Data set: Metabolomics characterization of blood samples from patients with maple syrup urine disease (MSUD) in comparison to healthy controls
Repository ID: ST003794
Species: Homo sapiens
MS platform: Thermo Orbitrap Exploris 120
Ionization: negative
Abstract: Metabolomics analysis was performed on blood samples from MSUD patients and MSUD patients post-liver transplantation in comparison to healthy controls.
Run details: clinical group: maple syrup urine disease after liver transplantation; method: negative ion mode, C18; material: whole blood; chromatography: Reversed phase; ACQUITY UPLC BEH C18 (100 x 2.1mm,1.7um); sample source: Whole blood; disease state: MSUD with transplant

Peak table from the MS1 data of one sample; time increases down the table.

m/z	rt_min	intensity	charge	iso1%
607.4219	3.44	2.0e5	1	41
445.3689	3.44	1.2e5	-	-
738.5402	3.44	1.0e5	-	-
881.5185	3.44	9.9e4	-	-
778.5395	3.44	8.0e4	-	-
507.3812	3.44	5.1e4	-	-
239.0674	3.44	5.0e4	-	-
752.5606	3.44	6.7e5	-	-
790.5392	3.44	2.8e5	-	-
396.3929	3.44	8.8e4	-	-
846.5630	3.44	7.2e4	-	-
716.5168	3.44	6.7e4	-	-
171.0663	3.44	6.5e4	-	-
171.0299	3.44	5.0e4	-	-
811.5712	3.44	4.9e4	-	-
125.8999	3.44	4.8e4	-	-
283.2603	3.45	1.2e5	-	-
828.6052	3.45	1.1e5	-	-
838.5964	3.45	8.2e4	-	-
204.0855	3.45	5.6e4	-	-
311.9816	3.45	5.4e4	-	-
338.2397	3.45	4.7e4	-	-
826.5969	3.45	7.0e5	-	-
794.5708	3.45	3.9e5	1	58
758.5343	3.45	2.7e5	1	50
734.4771	3.45	2.0e5	-	-
813.5846	3.45	7.3e4	-	-
818.6473	3.45	5.1e4	-	-
650.4769	3.45	4.7e4	-	-
426.3672	3.45	4.6e4	-	-
337.3114	3.45	4.4e4	-	-
702.6045	3.45	1.8e5	-	-
810.5653	3.45	5.8e4	-	-
719.5680	3.45	5.3e4	-	-
858.5867	3.45	4.4e4	-	-
185.1183	3.45	4.1e4	-	-
675.5202	3.46	8.5e4	1	47
688.5886	3.46	5.8e4	-	-
753.5642	3.46	3.9e5	-	-
817.6439	3.47	8.7e4	-	-
283.2562	3.47	8.2e4	-	-
688.5462	3.47	8.1e4	-	-
683.1012	3.47	7.9e4	-	-
914.5855	3.47	5.3e4	-	-
779.5428	3.47	5.1e4	-	-
177.0383	3.47	4.9e4	-	-
845.6716	3.47	4.8e4	-	-
255.2415	3.47	5.6e4	-	-
159.1027	3.47	5.2e4	-	-
885.6703	3.47	4.7e4	-	-
425.3638	3.48	1.1e5	-	-
703.6078	3.48	8.8e4	-	-
288.9942	3.48	5.1e4	-	-
99.9258	3.48	4.3e4	-	-
868.6074	3.48	3.8e5	-	-
737.4968	3.48	1.2e5	-	-
114.9363	3.48	9.9e4	-	-
283.2744	3.48	4.7e4	-	-
128.9605	3.49	8.6e4	-	-
239.0674	3.49	4.3e4	-	-
827.6003	3.49	3.3e5	-	-
814.5513	3.49	1.6e5	-	-
791.5426	3.49	1.6e5	-	-
796.5777	3.49	6.8e4	-	-
694.4540	3.49	4.8e4	-	-
228.1605	3.49	4.2e4	-	-
80.9168	3.50	7.1e5	-	-
726.5447	3.50	5.7e5	-	-
806.4980	3.50	4.7e5	1	50
736.4935	3.50	2.6e5	-	-
720.8973	3.50	1.1e5	2	72
273.9787	3.50	1.0e5	-	-
824.5086	3.50	5.2e4	-	-
408.2787	3.50	5.3e4	-	-
706.5820	3.50	5.0e4	-	-
407.1874	3.50	4.4e4	-	-
813.5484	3.50	5.1e5	-	-
869.6112	3.50	1.9e5	-	-
676.5886	3.50	9.3e4	-	-
728.5522	3.50	7.9e4	-	-
854.4952	3.50	7.8e4	1	64
913.5806	3.50	7.3e4	-	-
693.4504	3.51	9.7e4	-	-
801.5848	3.51	2.2e5	-	-
730.5394	3.51	8.7e4	-	-
601.5237	3.51	4.7e4	-	-
123.0187	3.51	4.4e4	-	-
171.1391	3.51	4.2e4	-	-
435.3148	3.52	7.3e4	-	-
721.9001	3.52	6.1e4	-	-
283.2745	3.52	4.8e4	-	-
643.4347	3.52	4.6e4	-	-
187.0419	3.52	4.5e4	-	-
847.5634	3.52	4.5e4	-	-
805.5798	3.52	2.9e5	-	-
142.0203	3.52	2.7e5	-	-
705.5792	3.52	9.9e4	-	-
255.2260	3.52	6.2e4	-	-
401.1301	3.52	5.0e4	-	-
185.1183	3.52	4.5e4	-	-
